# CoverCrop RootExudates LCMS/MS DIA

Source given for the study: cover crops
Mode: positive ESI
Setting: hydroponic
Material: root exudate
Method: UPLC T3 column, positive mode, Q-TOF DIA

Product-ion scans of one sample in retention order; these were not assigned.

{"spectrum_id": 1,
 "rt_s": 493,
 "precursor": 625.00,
 "mz": [91.0543, 163.1120, 191.1070, 207.0656, 251.1281, 279.0931, 304.3002, 314.2845, 339.1781, 401.1726, 402.1756, 409.1841, 411.1985, 412.2019],
 "intensity": [48, 61, 45, 43, 37, 36, 49, 39, 82, 182, 44, 46, 999, 194]}

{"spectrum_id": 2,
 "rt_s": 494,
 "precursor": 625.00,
 "mz": [84.9598, 91.0546, 163.1117, 191.1070, 201.0473, 207.0653, 279.0935, 314.2844, 339.1777, 401.1720, 402.1759, 409.1829, 411.1987, 412.2021],
 "intensity": [35, 38, 57, 46, 36, 40, 36, 37, 136, 169, 43, 41, 999, 196]}

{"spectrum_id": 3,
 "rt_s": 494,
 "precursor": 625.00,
 "mz": [84.9601, 163.1122, 191.1068, 201.0472, 207.0657, 265.1075, 279.0932, 303.2070, 314.2843, 339.1782, 401.1719, 402.1759, 411.1989, 412.2027],
 "intensity": [36, 58, 47, 39, 40, 34, 37, 50, 39, 198, 174, 38, 999, 197]}

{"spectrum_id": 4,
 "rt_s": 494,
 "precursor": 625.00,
 "mz": [84.9600, 163.1115, 191.1068, 207.0659, 303.2063, 314.2843, 337.1058, 339.1781, 340.1815, 401.1720, 402.1762, 409.1831, 411.1989, 412.2026],
 "intensity": [39, 55, 46, 42, 75, 38, 50, 261, 44, 173, 41, 39, 999, 196]}

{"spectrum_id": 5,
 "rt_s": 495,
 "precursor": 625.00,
 "mz": [163.1120, 191.1071, 201.0474, 207.0656, 279.0940, 303.2067, 314.2846, 337.1048, 339.1779, 340.1823, 401.1721, 409.1846, 411.1989, 412.2029],
 "intensity": [55, 51, 43, 54, 47, 93, 45, 85, 295, 45, 148, 54, 999, 196]}

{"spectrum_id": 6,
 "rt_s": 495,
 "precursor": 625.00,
 "mz": [84.9601, 163.1117, 191.1066, 201.0472, 207.0661, 279.0943, 303.2073, 314.2849, 337.1052, 339.1777, 401.1723, 409.1827, 411.1990, 412.2026],
 "intensity": [47, 57, 49, 47, 53, 51, 83, 51, 136, 266, 113, 53, 999, 198]}

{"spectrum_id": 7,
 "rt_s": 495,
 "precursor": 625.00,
 "mz": [84.9604, 163.1115, 201.0466, 207.0665, 265.1079, 279.0933, 303.2063, 314.2846, 337.1053, 339.1780, 401.1721, 409.1826, 411.1989, 412.2025],
 "intensity": [51, 60, 49, 52, 44, 46, 54, 44, 147, 180, 88, 55, 999, 207]}

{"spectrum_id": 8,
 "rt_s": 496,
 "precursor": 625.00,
 "mz": [84.9600, 163.1117, 191.1069, 201.0468, 207.0655, 279.0932, 314.2842, 337.1043, 339.1778, 401.1718, 409.1833, 411.1986, 412.2022, 413.2054],
 "intensity": [43, 64, 40, 38, 46, 47, 40, 113, 108, 108, 44, 999, 203, 35]}

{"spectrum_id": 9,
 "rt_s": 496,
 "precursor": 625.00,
 "mz": [84.9601, 163.1118, 201.0462, 207.0657, 279.0936, 314.2857, 337.1053, 339.1786, 401.1726, 402.1772, 409.1842, 411.1991, 412.2028, 413.2056],
 "intensity": [45, 67, 43, 46, 44, 41, 92, 92, 200, 47, 40, 999, 195, 37]}

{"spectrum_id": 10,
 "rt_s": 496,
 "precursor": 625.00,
 "mz": [84.9599, 163.1120, 191.1068, 201.0471, 207.0651, 279.0937, 314.2836, 337.1060, 339.1783, 401.1725, 402.1761, 411.1989, 412.2027, 413.2048],
 "intensity": [50, 65, 39, 47, 47, 50, 45, 61, 117, 348, 88, 999, 194, 37]}

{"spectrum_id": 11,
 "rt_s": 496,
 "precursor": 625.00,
 "mz": [84.9598, 91.0542, 149.0242, 163.1118, 201.0478, 207.0655, 265.1077, 279.0932, 314.2849, 339.1779, 401.1725, 402.1751, 411.1990, 412.2027],
 "intensity": [63, 40, 43, 66, 60, 68, 50, 62, 55, 211, 570, 131, 999, 194]}

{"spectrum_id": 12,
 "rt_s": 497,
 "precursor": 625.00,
 "mz": [84.9600, 201.0475, 207.0654, 265.1073, 279.0938, 314.2841, 328.3006, 339.1778, 340.1823, 401.1722, 402.1768, 411.1992, 412.2029, 497.2362],
 "intensity": [88, 88, 97, 67, 87, 67, 64, 386, 62, 849, 193, 999, 195, 102]}

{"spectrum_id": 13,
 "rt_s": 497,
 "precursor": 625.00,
 "mz": [84.9601, 201.0459, 207.0656, 210.0873, 279.0932, 314.2844, 328.3011, 339.1785, 340.1827, 401.1720, 402.1763, 411.1993, 412.2029, 497.2353],
 "intensity": [135, 111, 133, 115, 127, 101, 96, 617, 95, 930, 225, 999, 201, 220]}

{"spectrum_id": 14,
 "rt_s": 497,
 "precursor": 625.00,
 "mz": [84.9599, 201.0473, 207.0655, 210.0862, 279.0938, 314.2845, 326.2847, 339.1777, 401.1727, 402.1770, 411.1995, 412.2036, 485.2510, 497.2352],
 "intensity": [130, 124, 146, 171, 133, 114, 116, 600, 700, 167, 999, 190, 143, 332]}

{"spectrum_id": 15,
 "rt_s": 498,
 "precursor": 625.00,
 "mz": [84.9598, 201.0468, 207.0658, 210.0868, 279.0946, 314.2846, 326.2840, 339.1784, 401.1722, 411.1991, 412.2021, 485.2507, 497.2355, 573.3006],
 "intensity": [117, 114, 123, 200, 114, 93, 91, 460, 337, 999, 197, 175, 376, 92]}

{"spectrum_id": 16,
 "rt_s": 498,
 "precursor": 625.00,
 "mz": [84.9597, 201.0471, 207.0652, 210.0865, 279.0946, 315.1569, 326.2841, 339.1780, 401.1734, 411.1990, 412.2027, 485.2509, 497.2361, 498.2403],
 "intensity": [95, 101, 103, 176, 104, 85, 103, 269, 128, 999, 198, 182, 350, 89]}

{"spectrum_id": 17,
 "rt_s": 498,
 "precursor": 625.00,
 "mz": [84.9604, 201.0470, 207.0662, 210.0871, 265.1070, 279.0939, 315.1558, 326.2840, 339.1775, 411.1988, 412.2026, 423.1990, 485.2506, 497.2354],
 "intensity": [88, 106, 107, 175, 84, 122, 105, 95, 190, 999, 192, 85, 156, 341]}

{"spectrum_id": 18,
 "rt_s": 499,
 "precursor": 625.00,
 "mz": [84.9601, 201.0471, 207.0661, 210.0862, 265.1076, 279.0942, 315.1566, 326.2842, 339.1783, 411.1996, 412.2028, 423.1996, 485.2513, 497.2359],
 "intensity": [87, 104, 121, 181, 126, 105, 103, 101, 143, 999, 180, 113, 130, 344]}

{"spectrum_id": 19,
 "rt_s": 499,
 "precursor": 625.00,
 "mz": [84.9601, 201.0472, 207.0657, 210.0864, 265.1077, 279.0945, 315.1573, 326.2845, 339.1778, 411.1992, 412.2029, 423.1998, 485.2520, 497.2362],
 "intensity": [102, 103, 164, 200, 170, 117, 127, 104, 105, 999, 191, 133, 104, 424]}

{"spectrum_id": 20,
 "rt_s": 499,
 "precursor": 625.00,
 "mz": [84.9600, 149.0240, 201.0470, 207.0655, 210.0868, 265.1074, 279.0939, 326.2846, 411.1990, 412.2029, 423.2001, 471.1665, 497.2356, 498.2397],
 "intensity": [149, 150, 155, 240, 261, 257, 165, 138, 999, 195, 141, 131, 570, 128]}

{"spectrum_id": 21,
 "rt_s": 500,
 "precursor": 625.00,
 "mz": [84.9601, 149.0239, 201.0466, 207.0657, 210.0867, 265.1077, 279.0939, 314.2854, 326.2849, 411.1988, 412.2032, 471.1653, 497.2358, 498.2390],
 "intensity": [224, 226, 218, 378, 390, 407, 224, 185, 174, 999, 179, 205, 816, 180]}

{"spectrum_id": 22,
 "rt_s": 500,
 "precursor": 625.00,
 "mz": [84.9601, 149.0240, 201.0470, 207.0657, 210.0871, 265.1073, 279.0940, 314.2843, 326.2845, 411.1993, 471.1666, 497.2357, 498.2410, 617.3292],
 "intensity": [255, 296, 288, 467, 471, 633, 290, 218, 210, 903, 293, 999, 225, 227]}

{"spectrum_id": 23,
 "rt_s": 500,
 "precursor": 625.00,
 "mz": [84.9602, 149.0237, 201.0474, 207.0664, 210.0867, 265.1075, 279.0941, 314.2848, 326.2851, 411.2000, 471.1655, 497.2357, 498.2399, 617.3287],
 "intensity": [228, 289, 242, 478, 477, 662, 250, 190, 179, 600, 329, 999, 245, 252]}

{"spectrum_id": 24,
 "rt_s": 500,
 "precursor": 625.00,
 "mz": [84.9601, 149.0235, 201.0463, 207.0654, 210.0865, 265.1067, 279.0944, 326.2850, 411.1999, 471.1650, 497.2356, 498.2390, 529.2750, 617.3279],
 "intensity": [185, 240, 190, 404, 520, 608, 218, 158, 421, 318, 999, 238, 189, 222]}

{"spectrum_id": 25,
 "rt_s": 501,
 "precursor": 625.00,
 "mz": [84.9601, 149.0238, 201.0467, 207.0654, 210.0863, 265.1070, 279.0937, 397.1852, 411.1998, 471.1649, 497.2360, 498.2400, 529.2765, 617.3297],
 "intensity": [124, 180, 130, 310, 452, 471, 151, 132, 257, 233, 999, 235, 251, 131]}

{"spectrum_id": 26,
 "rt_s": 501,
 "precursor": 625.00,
 "mz": [84.9602, 110.0341, 149.0237, 207.0655, 210.0865, 265.1076, 279.0934, 339.1777, 397.1834, 411.1997, 471.1646, 497.2359, 498.2403, 529.2758],
 "intensity": [111, 117, 145, 244, 457, 405, 122, 108, 150, 205, 198, 999, 224, 290]}

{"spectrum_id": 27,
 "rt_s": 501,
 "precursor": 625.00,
 "mz": [110.0337, 149.0231, 207.0656, 210.0862, 265.1073, 279.0944, 327.1661, 339.1782, 397.1827, 411.2000, 471.1643, 497.2354, 498.2384, 529.2755],
 "intensity": [109, 131, 234, 445, 355, 118, 125, 138, 182, 187, 178, 999, 220, 319]}

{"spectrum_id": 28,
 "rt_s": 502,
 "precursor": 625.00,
 "mz": [149.0236, 201.0466, 207.0656, 210.0864, 265.1075, 327.1664, 339.1778, 351.1802, 397.1836, 411.1990, 471.1652, 497.2352, 498.2392, 529.2758],
 "intensity": [128, 115, 218, 437, 323, 212, 179, 106, 276, 179, 155, 999, 215, 277]}

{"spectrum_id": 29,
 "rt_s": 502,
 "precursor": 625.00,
 "mz": [149.0235, 201.0469, 207.0656, 210.0865, 265.1069, 327.1674, 339.1781, 397.1836, 411.1998, 423.2004, 471.1648, 497.2359, 498.2401, 529.2766],
 "intensity": [136, 120, 244, 392, 344, 336, 214, 394, 174, 128, 165, 999, 224, 215]}

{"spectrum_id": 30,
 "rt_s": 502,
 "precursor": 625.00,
 "mz": [149.0233, 207.0650, 210.0861, 265.1072, 279.0954, 327.1677, 339.1786, 397.1836, 411.1995, 423.1997, 471.1658, 497.2362, 498.2395, 529.2770],
 "intensity": [191, 314, 342, 496, 173, 510, 257, 615, 201, 204, 220, 999, 223, 173]}
